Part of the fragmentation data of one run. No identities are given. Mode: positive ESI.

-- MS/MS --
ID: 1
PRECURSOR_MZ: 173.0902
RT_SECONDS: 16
#Mass  height
95.0601  100
96.0675  58
81.0443  19
125.0701  16
97.0752  13
68.0488  8
109.0752  7
82.0519  7
70.0660  6
171.0760  4

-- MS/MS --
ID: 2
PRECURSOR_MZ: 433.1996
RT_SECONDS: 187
#Mass  height
433.2044  100
86.0964  10
136.0739  7
84.0799  6
123.0435  6
102.0527  6
164.9203  6
170.0654  6
331.0694  6
70.0643  5
292.0610  5
171.0279  5
247.0648  5
430.2513  5

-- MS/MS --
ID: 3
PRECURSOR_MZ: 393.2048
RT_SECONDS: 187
#Mass  height
393.2076  100
216.0879  22
240.0877  11
300.1127  8
241.0961  7
246.0953  7
249.1347  6
280.1340  6
311.1854  5
167.0586  5
139.0951  5
70.0681  4
136.0727  4
140.0704  4

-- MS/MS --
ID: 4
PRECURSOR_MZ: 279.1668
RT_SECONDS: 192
#Mass  height
120.0803  100
92.0488  47
124.0861  44
108.0438  36
103.0533  22
186.0354  14
156.0110  12
109.0477  6
213.1142  5
204.0412  5
93.0508  5
196.0947  4
121.0914  4
122.0706  4

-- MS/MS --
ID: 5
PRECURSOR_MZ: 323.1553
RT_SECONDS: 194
#Mass  height
124.0748  100
138.0895  29
120.0814  16
136.0756  15
96.0812  10
137.0608  10
246.1066  10
84.0843  9
125.0815  9
182.0782  8
123.0677  8
147.0757  8
195.0903  7
106.0628  7

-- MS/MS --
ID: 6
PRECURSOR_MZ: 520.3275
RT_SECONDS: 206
#Mass  height
89.0601  100
133.0845  97
177.1104  33
229.1526  16
116.0660  11
84.0789  11
131.0690  11
180.0990  10
325.0697  9
291.1164  9
404.1112  9
178.1134  9
87.0994  8
330.1651  8

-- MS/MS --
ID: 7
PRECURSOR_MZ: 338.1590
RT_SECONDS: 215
#Mass  height
164.0689  100
338.1612  81
124.0755  61
214.1047  37
224.0957  35
122.0629  32
194.0562  31
247.1220  28
97.0627  28

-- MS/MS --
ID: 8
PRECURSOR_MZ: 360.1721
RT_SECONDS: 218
#Mass  height
360.1736  100
357.6639  17
358.1699  6
89.0599  6
347.1656  6
331.1714  5
86.0961  4
180.1065  4
305.1559  4
84.0810  4
233.0693  4
287.1469  4
161.0796  3
262.1017  3

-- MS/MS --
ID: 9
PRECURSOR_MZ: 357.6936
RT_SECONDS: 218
#Mass  height
335.1539  100
331.1706  97
305.1592  63
277.0954  61
347.1660  58
89.0591  57
304.1401  53
233.0692  49
218.1024  47
84.0809  47
259.1133  47
282.1229  45
321.1190  45
261.1317  44

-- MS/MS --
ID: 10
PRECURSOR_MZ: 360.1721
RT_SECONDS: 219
#Mass  height
360.1749  100
69.0350  12
263.1128  12
303.1346  11
258.1063  9
284.0896  9
309.0896  9

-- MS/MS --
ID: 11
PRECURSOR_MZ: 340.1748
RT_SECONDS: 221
#Mass  height
340.1744  100
89.0607  42
337.6674  40
124.0748  38
221.1069  28
153.0689  26
180.0997  26

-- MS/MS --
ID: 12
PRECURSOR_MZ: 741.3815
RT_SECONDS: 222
#Mass  height
741.3879  100
89.0595  1

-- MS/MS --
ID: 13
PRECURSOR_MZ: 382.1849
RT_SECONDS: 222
#Mass  height
382.1881  100
379.6799  6
89.0583  4
305.1622  4
347.1718  3
379.1770  3
380.1837  3
133.0857  2
357.1640  2
349.1851  2
357.6655  2
375.2000  2
230.1170  1
195.1259  1

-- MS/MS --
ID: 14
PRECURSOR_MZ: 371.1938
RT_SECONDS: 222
#Mass  height
89.0587  100
347.1691  77
349.1872  55
303.1401  49
305.1556  48
287.1435  40
331.1718  39
133.0853  36
129.0562  33
99.0423  32
155.0712  32
87.0436  30
348.1689  27
144.0790  24

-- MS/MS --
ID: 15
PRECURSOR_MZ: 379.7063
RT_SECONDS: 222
#Mass  height
99.0421  100
120.0815  99
305.1547  90
357.1639  87
89.0591  84
133.0847  82
177.1110  71
331.1721  66
261.1297  65
69.0314  64
347.1714  60
375.1994  60
303.1440  58
349.1847  48

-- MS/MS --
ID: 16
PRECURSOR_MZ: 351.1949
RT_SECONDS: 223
#Mass  height
89.0590  100
133.0839  68
177.1126  53
144.0753  22
80.0528  14
265.1693  14
120.0789  13
196.0930  13
293.1171  11
347.1653  10
73.0285  10

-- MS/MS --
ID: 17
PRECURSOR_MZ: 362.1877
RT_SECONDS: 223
#Mass  height
362.1900  100
89.0599  49
133.0831  38
359.6826  19
144.0737  15
359.1842  14
100.0512  12
84.0801  11
360.1729  11
241.1297  10
277.0927  8
124.0706  8
189.0399  8
86.0540  7

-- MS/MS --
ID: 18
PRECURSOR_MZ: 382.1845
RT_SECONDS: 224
#Mass  height
382.1884  100
379.6843  18
99.0437  7
305.1608  7
270.1911  6
315.1262  5
120.0811  5
323.1431  5
86.0953  5
347.1654  5
89.0619  5
313.1153  5
166.0863  4

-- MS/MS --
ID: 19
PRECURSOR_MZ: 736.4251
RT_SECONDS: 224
#Mass  height
155.0706  100
89.0610  87
719.4013  71
133.0849  58
243.1209  49
736.4353  42
177.1103  38
147.0464  35
111.0418  32
153.0939  31

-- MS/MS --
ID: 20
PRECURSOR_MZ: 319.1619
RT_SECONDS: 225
#Mass  height
246.1351  100
231.1116  71
150.0904  65
257.1645  65
247.1401  38
227.1178  33
301.1546  29
202.1194  25
124.0754  23
120.0793  22
232.1158  22
136.0741  19
189.1044  17
242.1395  17

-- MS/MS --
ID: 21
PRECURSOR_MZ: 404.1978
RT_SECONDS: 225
#Mass  height
404.2014  100
401.1893  4
401.6902  3
89.0583  3
303.1376  2
261.1339  2
391.1949  2
349.1841  2
331.1690  2
347.1656  2
402.2023  2
144.0772  1
133.0848  1
287.1486  1

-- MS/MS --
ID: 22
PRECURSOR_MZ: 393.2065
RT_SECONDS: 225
#Mass  height
89.0590  100
133.0868  79
391.1917  59
99.0432  53
347.1664  52
87.0436  49
305.1593  42
303.1386  37
331.1730  35
177.1079  31
201.1219  31
349.1798  30
261.1284  28
129.0514  28

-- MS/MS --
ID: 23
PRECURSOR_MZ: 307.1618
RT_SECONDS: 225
#Mass  height
136.0752  100
164.0699  82
138.0914  81
124.0749  21
96.0801  19
137.0749  10
165.0756  8
166.0845  8
120.0799  7
95.0842  7
100.0774  6
123.0669  6
125.0794  6
197.1037  6

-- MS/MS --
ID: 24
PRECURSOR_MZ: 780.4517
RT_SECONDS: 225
#Mass  height
133.0855  100
177.1111  52
763.4359  42
764.4373  32
89.0598  26
155.0707  26
99.0437  18
199.0959  17
221.1384  15
331.1711  14
87.0448  14
261.1339  14
156.0742  13
131.0738  13

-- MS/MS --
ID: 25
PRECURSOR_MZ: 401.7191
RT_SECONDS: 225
#Mass  height
89.0599  100
391.1962  41
177.1127  34
347.1654  33
111.0437  33
87.0447  31
133.0848  29
393.2076  29
379.1793  27
99.0429  27
349.1870  27
379.6831  27
260.1126  26
303.1459  23

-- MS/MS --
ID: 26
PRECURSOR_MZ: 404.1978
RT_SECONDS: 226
#Mass  height
404.2014  100
401.6944  6
89.0598  5
99.0435  5
391.1965  3
347.1646  3
133.0852  3
349.1876  2
287.1487  2
393.2060  2
305.1537  2
69.0346  2
303.1358  2
375.2005  2

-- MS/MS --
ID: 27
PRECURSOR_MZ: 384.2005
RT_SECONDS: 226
#Mass  height
384.2042  100
89.0596  15
133.0866  13
381.6959  10
382.1917  8
87.0452  6
144.0750  4
177.1115  4
69.0337  4
99.0451  4
122.0636  3
382.6909  3
381.1944  2
111.0407  2

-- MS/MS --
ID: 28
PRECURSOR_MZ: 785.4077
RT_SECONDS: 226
#Mass  height
785.4146  100
764.4424  2
133.0883  2
177.1097  1
182.0780  1
438.2498  1
524.2345  1
249.1149  1

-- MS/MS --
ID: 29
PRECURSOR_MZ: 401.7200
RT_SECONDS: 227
#Mass  height
133.0841  100
180.0989  71
111.0441  59
87.0443  52
89.0591  50
287.1535  43
393.2101  37
69.0331  32
305.1561  31
244.1314  31
391.1886  30
260.1090  28
264.0639  28
386.2355  28

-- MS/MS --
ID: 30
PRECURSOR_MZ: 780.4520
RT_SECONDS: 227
#Mass  height
133.0849  100
177.1093  97
359.1593  79
660.3379  63
419.1913  61
111.0429  57
547.2495  57
359.2261  51
763.4307  47
661.3369  46
290.1488  44
287.1479  37
436.2172  36
103.0534  34

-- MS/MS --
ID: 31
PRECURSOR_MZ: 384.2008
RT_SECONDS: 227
#Mass  height
384.2019  100
89.0587  26
381.6951  13
133.0839  10
124.0772  8
166.0923  7
382.1874  6
181.0193  6
382.6893  6
144.0725  6
87.0444  5
260.1445  5
195.0987  5
294.0765  5

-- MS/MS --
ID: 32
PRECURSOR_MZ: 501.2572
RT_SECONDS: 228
#Mass  height
501.2590  100
133.0858  32
89.0589  24
177.1105  21
434.2008  16
498.2473  15
287.1520  11
303.1671  10
151.0972  9
412.1959  8
426.2096  7
434.6906  7
175.0954  7
243.1209  7

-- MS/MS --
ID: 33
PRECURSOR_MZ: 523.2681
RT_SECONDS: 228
#Mass  height
523.2712  100
520.2638  10
89.0592  6
520.7741  4
133.0857  4
521.2640  3
349.1772  3
261.1277  2
155.0686  2
180.1012  2
305.1556  2
398.1394  2
331.1058  2
435.1765  2

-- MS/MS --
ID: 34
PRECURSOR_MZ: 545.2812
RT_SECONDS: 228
#Mass  height
545.2827  100
542.2769  14
133.0844  14
293.1147  10
393.2113  9
303.1692  9
542.7850  9
420.2179  8
543.1443  8
349.1780  7
298.1719  7
359.1281  6
201.1242  6
181.1078  6

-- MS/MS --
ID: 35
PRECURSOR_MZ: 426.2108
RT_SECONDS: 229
#Mass  height
426.2137  100
423.7063  5
423.2060  5
347.1686  3
424.2029  2
133.0860  2
391.1915  2
111.0452  1
69.0331  1
349.1765  1
144.0761  1
155.0695  1
401.1854  1
261.1344  1

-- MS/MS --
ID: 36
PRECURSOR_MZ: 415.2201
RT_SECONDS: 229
#Mass  height
89.0591  100
133.0851  61
99.0427  29
349.1847  26
347.1670  25
305.1592  25
391.1952  24
393.2089  22
87.0440  21
303.1416  19
375.1995  19
69.0347  18
331.1683  18
111.0408  16

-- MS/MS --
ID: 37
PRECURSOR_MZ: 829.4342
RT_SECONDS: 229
#Mass  height
829.4418  100
133.0834  2
123.0449  1
809.4573  1
288.1408  1
808.4633  1
740.1605  1
826.4753  1
812.2964  1

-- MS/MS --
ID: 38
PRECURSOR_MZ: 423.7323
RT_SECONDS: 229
#Mass  height
89.0589  100
133.0855  84
391.1910  65
331.1747  56
305.1576  48
393.2110  43
144.0741  41
155.0687  40
261.1316  40
347.1655  39
177.1130  38
350.1826  37
199.0937  32
166.0894  30

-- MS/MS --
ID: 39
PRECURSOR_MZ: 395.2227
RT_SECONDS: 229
#Mass  height
133.0857  100
89.0585  95
271.1205  81
177.1116  39
144.0741  27
166.0874  20
272.1245  20
221.1333  18
102.0667  17
124.0767  17
393.2139  13
134.0900  13
375.2001  11
347.1653  10

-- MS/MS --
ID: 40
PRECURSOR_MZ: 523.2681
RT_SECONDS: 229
#Mass  height
523.2710  100
520.2658  12
520.7612  11
133.0864  11
89.0592  9
177.1116  8
393.2108  4
111.0412  3
423.1614  3
243.1249  3
305.1538  3
327.2039  3
521.2065  2
195.1261  2

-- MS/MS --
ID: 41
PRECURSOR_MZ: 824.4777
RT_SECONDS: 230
#Mass  height
133.0860  100
807.4518  91
824.4758  75
177.1134  49
155.0680  37
89.0602  27
112.0477  27
513.1536  25
643.9940  25
616.2740  23
134.0881  23
525.2781  22
265.1626  22
448.2128  20

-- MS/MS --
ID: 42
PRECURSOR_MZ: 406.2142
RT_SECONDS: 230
#Mass  height
406.2167  100
89.0595  17
404.2000  14
133.0847  11
177.1101  5
404.7034  5
99.0446  5
403.7118  5
87.0430  4
150.0852  3
166.0900  3
403.2072  3
122.0637  2
144.0752  2

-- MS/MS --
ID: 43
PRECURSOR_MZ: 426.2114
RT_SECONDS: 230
#Mass  height
426.2148  100
133.0870  6
423.2049  6
423.7045  5
89.0566  5
177.1098  5
69.0348  5
99.0448  4
144.0818  4
305.1557  4
393.2018  3
221.1383  3
349.1777  3
155.0672  3

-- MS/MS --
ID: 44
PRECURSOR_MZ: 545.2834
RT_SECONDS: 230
#Mass  height
545.2846  100
542.2749  17
542.7784  7
133.0852  6
89.0589  6
177.1099  3
349.1833  3
261.1334  2
180.1000  2
303.1709  2
293.1142  1
393.2028  1
520.2623  1
343.1647  1

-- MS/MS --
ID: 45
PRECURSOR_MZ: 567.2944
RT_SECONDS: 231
#Mass  height
567.2977  100
564.2933  6
564.8023  6
89.0577  6
133.0852  5
565.2824  4
261.1306  4
393.2116  4
177.1114  4
156.0729  3
166.0833  3
349.1804  3
276.1082  3
437.2344  3

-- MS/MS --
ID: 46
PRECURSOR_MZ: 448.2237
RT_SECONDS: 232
#Mass  height
448.2273  100
445.2183  5
445.7190  4
89.0589  3
133.0850  2
446.2217  2
144.0769  1
69.0335  1
391.1898  1
99.0439  1
375.2003  1
111.0449  1
393.2041  1
349.1773  1

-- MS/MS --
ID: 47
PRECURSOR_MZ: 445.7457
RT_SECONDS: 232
#Mass  height
133.0848  100
89.0589  99
318.1464  83
435.2186  59
437.2330  58
180.1025  54
144.0777  52
274.1526  52
393.2101  48
129.0536  42
99.0454  38
155.0666  37
391.1954  36
443.2285  36

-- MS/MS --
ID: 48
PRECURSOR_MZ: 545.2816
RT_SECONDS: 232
#Mass  height
545.2852  100
89.0592  12
133.0845  11
542.2805  9
542.7783  6
177.1112  5
437.2364  3
543.2818  3
87.0430  3
349.1813  3
155.0696  2
175.0968  2
199.0980  2
217.1174  2

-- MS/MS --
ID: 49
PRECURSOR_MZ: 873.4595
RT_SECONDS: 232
#Mass  height
873.4671  100
303.1715  2
133.0903  2
352.2060  2
177.1132  2

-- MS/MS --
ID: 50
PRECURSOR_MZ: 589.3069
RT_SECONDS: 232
#Mass  height
589.3115  100
586.2999  13
89.0573  6
586.8062  5
133.0854  4
349.1876  4
305.1577  3
393.2030  3
587.2979  3
261.1284  3
177.1138  2
437.2310  2
303.1683  2
578.3237  2

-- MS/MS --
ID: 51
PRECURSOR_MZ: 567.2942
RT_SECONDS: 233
#Mass  height
567.2983  100
564.2917  16
133.0846  8
564.7934  7
89.0595  7
565.2944  4
287.1482  2
393.2141  2
177.1112  2
217.1030  2
305.1561  1
199.0978  1
261.1316  1
437.2310  1

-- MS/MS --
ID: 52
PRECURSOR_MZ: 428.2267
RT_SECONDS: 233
#Mass  height
428.2311  100
426.2157  24
89.0589  17
133.0855  14
426.7179  12
425.7230  8
303.1635  6
425.2184  5
180.1013  4
177.1095  4
122.0617  3
181.1039  3
166.0846  3
87.0435  3

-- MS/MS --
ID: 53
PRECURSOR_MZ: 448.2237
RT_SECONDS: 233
#Mass  height
448.2274  100
308.1133  37
89.0604  18
133.0858  10
180.1018  8
122.0668  7
87.0428  6
166.0908  6
155.0696  6
445.7182  5
309.1122  5
325.1512  4
445.2229  4
239.1482  4

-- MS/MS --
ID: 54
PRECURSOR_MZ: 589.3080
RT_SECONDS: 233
#Mass  height
589.3112  100
133.0846  19
89.0590  17
586.3018  12
177.1113  10
586.8054  8
283.1730  5
217.1007  4
287.1471  4
195.1208  4
393.2171  3
327.1972  3
239.1512  3
305.1601  3

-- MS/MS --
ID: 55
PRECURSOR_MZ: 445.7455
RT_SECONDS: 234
#Mass  height
89.0596  100
133.0861  64
308.1132  47
155.0714  40
180.1010  39
99.0440  33
166.0946  32
87.0426  30
144.0760  30
122.0646  29
155.0986  24
274.1503  22
290.1054  22
318.1422  20

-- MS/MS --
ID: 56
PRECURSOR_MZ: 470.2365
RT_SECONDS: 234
#Mass  height
470.2404  100
467.2312  7
89.0589  4
467.7314  3
133.0863  2
347.1661  2
437.2333  2
391.1913  2
303.1703  2
111.0431  1
375.1993  1
393.1968  1
180.1019  1
346.1602  1

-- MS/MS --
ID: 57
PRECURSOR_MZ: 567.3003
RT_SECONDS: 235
#Mass  height
567.2983  100
133.0850  20
89.0598  13
177.1118  9
564.2900  8
564.7943  6
243.1222  6
155.0689  4
239.1466  4
565.2924  4
327.1995  3
199.0955  3
87.0434  3
195.1260  3

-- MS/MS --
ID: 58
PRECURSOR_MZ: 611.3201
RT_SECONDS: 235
#Mass  height
611.3246  100
608.3176  14
133.0854  12
608.8221  5
89.0593  5
609.3110  4
349.1829  4
600.3336  4
437.2377  4
481.2560  4
177.1104  3
525.2888  3
261.1310  3
111.0457  3

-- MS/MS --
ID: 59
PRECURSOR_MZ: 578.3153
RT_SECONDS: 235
#Mass  height
133.0850  100
89.0593  85
305.1568  38
261.1280  37
349.1824  36
393.2127  27
437.2358  26
199.0953  25
173.0771  24
177.1135  23
155.0695  23
111.0430  23
87.0440  22
331.1789  20

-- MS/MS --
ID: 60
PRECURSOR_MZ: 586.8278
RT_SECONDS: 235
#Mass  height
133.0849  100
89.0596  65
177.1114  32
437.2336  29
199.0952  24
261.1299  22
393.2091  21
155.0685  20
243.1207  20
481.2622  17
349.1798  15
305.1542  14
578.3184  13
217.1029  12

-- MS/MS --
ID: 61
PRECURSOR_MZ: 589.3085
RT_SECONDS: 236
#Mass  height
589.3123  100
586.3044  13
133.0846  8
586.8038  8
89.0592  7
587.3078  4
177.1138  3
261.1313  3
437.2368  2
217.1046  2
393.2094  2
243.1242  2
131.0701  2
349.1834  2

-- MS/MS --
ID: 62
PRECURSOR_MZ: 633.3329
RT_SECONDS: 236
#Mass  height
633.3384  100
630.3304  17
133.0859  11
630.8315  7
177.1120  5
89.0593  4
631.3344  4
393.2105  4
437.2354  4
349.1795  3
481.2611  2
243.1219  2
305.1540  2
569.3076  2

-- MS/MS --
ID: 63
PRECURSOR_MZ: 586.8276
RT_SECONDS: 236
#Mass  height
133.0850  100
89.0590  71
177.1122  34
393.2071  21
437.2356  18
155.0707  16
243.1234  15
481.2574  15
87.0443  14
261.1287  14
195.1223  13
305.1561  13
134.0860  12
287.1482  12

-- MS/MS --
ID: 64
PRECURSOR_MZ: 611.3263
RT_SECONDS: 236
#Mass  height
611.3248  100
608.3161  14
133.0842  10
608.8183  9
89.0591  7
177.1124  5
609.3178  4
437.2373  3
287.1472  2
87.0444  2
155.0692  2
393.2071  2
111.0426  2
305.1593  2

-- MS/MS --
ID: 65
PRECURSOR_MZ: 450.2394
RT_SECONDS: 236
#Mass  height
450.2440  100
89.0584  19
133.0872  19
448.2273  18
448.7336  14
177.1112  13
308.1118  12
303.1686  10
447.2348  8
80.0532  7
180.1002  6
304.1512  6
207.0514  4
102.0663  4

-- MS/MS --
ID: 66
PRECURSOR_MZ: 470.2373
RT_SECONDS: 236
#Mass  height
470.2405  100
133.0860  65
89.0591  53
177.1130  25
409.2160  19
180.1005  16
166.0916  15
99.0443  14
169.0620  13
122.0647  12
155.0686  11
87.0448  11
303.1712  11
111.0413  10

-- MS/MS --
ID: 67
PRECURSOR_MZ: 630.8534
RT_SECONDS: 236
#Mass  height
133.0851  100
89.0583  67
177.1110  44
437.2335  32
261.1283  26
393.2097  25
305.1545  24
239.1517  23
217.1019  23
622.3507  22
287.1478  22
243.1223  21
331.1789  21
525.2924  20

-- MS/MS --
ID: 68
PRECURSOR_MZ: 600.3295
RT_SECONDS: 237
#Mass  height
133.0853  100
89.0589  70
177.1112  44
393.2065  37
261.1313  35
481.2607  31
437.2329  28
217.1047  23
349.1817  20
287.1474  19
243.1208  18
305.1562  17
199.0963  15
597.2981  12

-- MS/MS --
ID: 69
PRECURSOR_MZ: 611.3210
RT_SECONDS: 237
#Mass  height
611.3244  100
608.3142  15
608.8176  8
133.0852  8
89.0591  6
609.3174  3
177.1107  3
393.2117  2
437.2308  2
87.0441  2
287.1458  2
217.1053  2
261.1328  2
305.1552  1

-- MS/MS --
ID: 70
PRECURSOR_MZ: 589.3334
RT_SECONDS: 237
#Mass  height
133.0855  100
89.0594  57
177.1115  31
586.3046  19
283.1738  13
87.0443  13
287.1474  13
243.1252  13
239.1456  11
586.8005  11
155.0717  10
331.1740  10
195.1225  9
292.0980  8

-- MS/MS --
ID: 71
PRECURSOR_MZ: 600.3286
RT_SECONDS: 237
#Mass  height
89.0591  100
133.0850  97
177.1120  53
261.1291  36
437.2377  36
243.1220  33
393.2137  33
305.1563  32
525.2905  29
481.2626  28
283.1739  27
349.1830  24
87.0437  24
217.1076  21

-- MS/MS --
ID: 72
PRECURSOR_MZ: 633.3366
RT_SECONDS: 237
#Mass  height
633.3380  100
133.0849  20
630.3321  15
89.0592  14
177.1121  14
630.8325  9
631.3350  5
327.1998  4
331.1757  4
199.0958  3
195.1202  3
239.1507  3
287.1497  3
305.1589  3

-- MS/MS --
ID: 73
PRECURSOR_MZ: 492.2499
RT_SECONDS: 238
#Mass  height
492.2543  100
206.0811  9
180.1002  5
489.2470  4
133.0848  3
177.1113  3
481.2610  3
166.0869  3
479.2463  3
89.0603  3
303.1747  3
352.1350  3
490.2430  2
437.2388  2

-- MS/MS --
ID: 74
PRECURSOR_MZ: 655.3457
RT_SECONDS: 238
#Mass  height
655.3508  100
652.3409  12
133.0842  9
652.8434  8
653.3477  6
349.1852  5
89.0595  4
437.2327  4
305.1529  3
393.2120  3
177.1124  3
644.3602  3
261.1295  2
525.2886  2

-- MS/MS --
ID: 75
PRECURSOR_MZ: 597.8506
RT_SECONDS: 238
#Mass  height
133.0847  100
89.0597  57
292.0951  52
349.1848  34
393.2098  27
177.1114  27
261.1302  26
481.2648  25
287.1471  23
305.1584  20
217.1052  20
283.1771  17
87.0431  17
239.1474  16

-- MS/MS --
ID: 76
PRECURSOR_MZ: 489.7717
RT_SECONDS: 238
#Mass  height
133.0848  100
89.0598  62
155.0701  31
129.0524  23
131.0699  23
177.1113  22
99.0452  21
180.0990  19
243.1327  18
69.0356  18
188.0994  17
463.2571  17
398.2375  16
444.2956  16

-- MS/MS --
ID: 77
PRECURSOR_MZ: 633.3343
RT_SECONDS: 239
#Mass  height
633.3373  100
630.3279  13
133.0850  10
630.8315  9
89.0594  7
631.3330  4
177.1104  3
437.2348  2
261.1311  2
349.1829  2
305.1561  2
199.0957  2
393.2128  2
287.1473  2

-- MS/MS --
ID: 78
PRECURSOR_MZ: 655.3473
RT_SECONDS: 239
#Mass  height
655.3515  100
133.0858  20
89.0591  13
652.3444  13
652.8488  13
177.1118  11
653.3460  7
393.2105  4
283.1742  4
305.1545  4
644.3581  3
243.1241  3
287.1451  3
331.1748  3

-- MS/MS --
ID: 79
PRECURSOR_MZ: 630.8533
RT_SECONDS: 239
#Mass  height
133.0851  100
89.0594  75
177.1110  43
481.2616  22
437.2343  22
622.3458  21
349.1833  17
261.1324  17
305.1555  15
287.1469  14
331.1713  13
622.8513  13
393.2084  12
221.1384  11

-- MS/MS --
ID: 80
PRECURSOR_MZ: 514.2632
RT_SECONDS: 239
#Mass  height
514.2676  100
89.0589  5
511.2595  5
511.7616  4
512.2488  3
391.1914  2
99.0439  2
133.0870  2
393.2055  2
111.0425  2
274.1394  2
318.1632  2
129.0534  2
188.1063  2

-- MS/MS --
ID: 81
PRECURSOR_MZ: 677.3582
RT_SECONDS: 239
#Mass  height
677.3635  100
133.0853  13
674.3545  12
674.8671  8
666.3723  6
675.3647  4
349.1809  4
393.2085  4
666.8700  3
177.1095  3
437.2334  3
305.1559  3
481.2569  3
89.0592  3

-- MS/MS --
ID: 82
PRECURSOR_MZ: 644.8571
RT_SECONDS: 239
#Mass  height
133.0852  100
89.0591  55
437.2350  42
261.1322  36
177.1133  35
481.2598  28
349.1848  27
611.3246  27
305.1588  23
611.8265  20
641.8375  19
641.3196  19
221.1361  17
199.0970  16

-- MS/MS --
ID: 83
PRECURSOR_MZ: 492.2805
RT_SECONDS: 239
#Mass  height
89.0602  100
133.0862  91
177.1120  44
206.0769  41
180.1014  36
144.0754  34
221.1354  24
352.1375  22
188.1041  19
166.0903  19
201.1206  19
99.0430  18
489.2265  15
131.0709  14

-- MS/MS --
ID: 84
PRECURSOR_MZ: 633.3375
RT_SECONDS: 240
#Mass  height
633.3376  100
133.0851  24
89.0595  15
630.3289  14
630.8317  9
177.1106  8
631.3334  3
287.1469  3
243.1216  3
87.0439  3
283.1748  3
393.2084  3
331.1742  3
481.2611  2

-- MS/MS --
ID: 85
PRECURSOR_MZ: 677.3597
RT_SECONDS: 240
#Mass  height
677.3643  100
133.0851  13
89.0592  10
674.8628  10
674.3542  9
177.1117  8
675.3566  5
305.1569  5
437.2395  4
481.2622  3
261.1294  3
349.1828  3
393.2087  3
419.2244  2

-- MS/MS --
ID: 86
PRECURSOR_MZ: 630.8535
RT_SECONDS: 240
#Mass  height
133.0853  100
89.0593  57
177.1122  44
393.2114  14
155.0698  11
283.1742  11
287.1517  10
305.1562  10
199.0960  9
481.2597  9
243.1209  9
87.0432  9
261.1310  8
331.1749  8

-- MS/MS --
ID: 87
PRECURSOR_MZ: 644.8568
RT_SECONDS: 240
#Mass  height
133.0857  100
89.0600  64
177.1115  45
437.2354  33
349.1842  29
261.1305  28
481.2590  24
331.1740  22
305.1554  21
525.2911  20
393.2068  20
217.1045  17
243.1223  17
644.8608  15

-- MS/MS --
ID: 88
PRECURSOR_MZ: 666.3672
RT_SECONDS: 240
#Mass  height
133.0855  100
89.0596  55
177.1116  46
633.3342  44
633.8373  40
481.2620  34
437.2386  31
641.8236  30
641.3174  30
663.8411  27
393.2143  25
261.1309  25
663.3322  23
87.0437  23

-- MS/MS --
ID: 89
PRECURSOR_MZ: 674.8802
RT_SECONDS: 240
#Mass  height
133.0852  100
89.0595  94
177.1117  59
327.1996  27
349.1837  24
393.2062  20
437.2354  19
305.1553  18
375.2014  18
175.0967  16
331.1755  15
481.2619  15
87.0442  15
134.0868  15

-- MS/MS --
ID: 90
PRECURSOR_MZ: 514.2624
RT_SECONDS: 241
#Mass  height
514.2656  100
133.0863  33
89.0584  25
177.1120  23
124.0781  9
99.0436  9
122.0623  8
261.1352  7
111.0437  7
69.0379  7
267.1280  6
512.2668  6
144.0742  5
479.2340  5

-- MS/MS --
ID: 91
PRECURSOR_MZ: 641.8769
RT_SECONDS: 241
#Mass  height
133.0856  100
89.0594  63
177.1111  37
437.2373  24
305.1573  22
481.2633  21
261.1300  19
349.1819  17
393.2080  16
243.1219  16
199.0953  12
87.0432  11
217.1044  11
287.1464  11

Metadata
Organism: Homo sapiens
Mass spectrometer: maXis
Material: feces
Clinical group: ulcerative colitis
Data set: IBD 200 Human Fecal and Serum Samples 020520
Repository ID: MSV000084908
